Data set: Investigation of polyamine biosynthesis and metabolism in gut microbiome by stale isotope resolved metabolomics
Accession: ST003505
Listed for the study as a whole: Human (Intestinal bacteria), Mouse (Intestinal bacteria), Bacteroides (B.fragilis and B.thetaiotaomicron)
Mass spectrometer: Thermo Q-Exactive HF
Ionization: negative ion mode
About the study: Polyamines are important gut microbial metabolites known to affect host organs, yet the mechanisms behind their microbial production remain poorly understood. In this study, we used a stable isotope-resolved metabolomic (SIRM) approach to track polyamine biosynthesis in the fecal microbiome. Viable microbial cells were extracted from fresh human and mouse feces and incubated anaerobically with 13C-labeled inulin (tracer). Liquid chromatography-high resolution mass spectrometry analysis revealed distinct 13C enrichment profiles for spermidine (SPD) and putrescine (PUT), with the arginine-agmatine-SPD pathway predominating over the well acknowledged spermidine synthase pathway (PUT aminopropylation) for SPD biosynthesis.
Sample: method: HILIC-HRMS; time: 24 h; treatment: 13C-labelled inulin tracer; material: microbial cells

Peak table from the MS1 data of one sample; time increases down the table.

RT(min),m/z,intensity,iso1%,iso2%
7.79,87.0428,7.7e5,-,-
7.79,129.0896,3.8e5,-,-
7.83,93.0322,6.1e5,-,-
7.84,65.0124,2.8e6,-,-
7.85,61.9862,4.0e6,-,-
7.85,101.0584,2.7e6,-,-
7.85,68.9936,1.8e6,-,-
7.85,135.0378,1.0e6,-,-
7.85,59.0118,9.5e5,-,-
7.85,87.0428,8.3e5,-,-
7.88,61.9945,8.9e5,-,-
7.89,60.9781,5.7e5,-,-
7.90,61.9862,4.1e6,-,-
7.90,61.9943,1.8e6,-,-
7.90,68.9935,1.7e6,-,-
7.90,62.9952,1.2e6,-,-
7.90,61.0036,9.8e5,-,-
7.90,147.0273,7.6e5,-,-
7.90,65.0124,2.6e6,-,-
7.92,68.9936,1.4e6,1,-
7.92,61.0041,4.6e5,-,-
7.94,132.0277,1.1e6,-,-
7.94,61.9944,8.2e5,-,-
7.94,60.9788,4.5e5,-,-
7.94,118.0485,4.0e5,-,-
7.94,143.1052,5.8e5,-,-
7.96,115.0740,1.7e6,-,-
7.96,135.0378,9.2e5,4,-
7.96,62.9952,8.4e5,-,-
7.96,93.0322,6.7e5,-,-
7.97,132.0277,1.4e6,-,-
7.99,61.9862,3.7e6,-,-
7.99,91.0197,3.4e6,-,-
7.99,68.9936,1.5e6,-,-
7.99,59.0118,7.7e5,-,-
8.00,65.0124,2.6e6,-,-
8.02,135.0378,8.2e5,-,-
8.02,94.9782,7.2e5,-,-
8.02,166.0517,7.2e5,-,-
8.03,147.0273,7.2e5,-,-
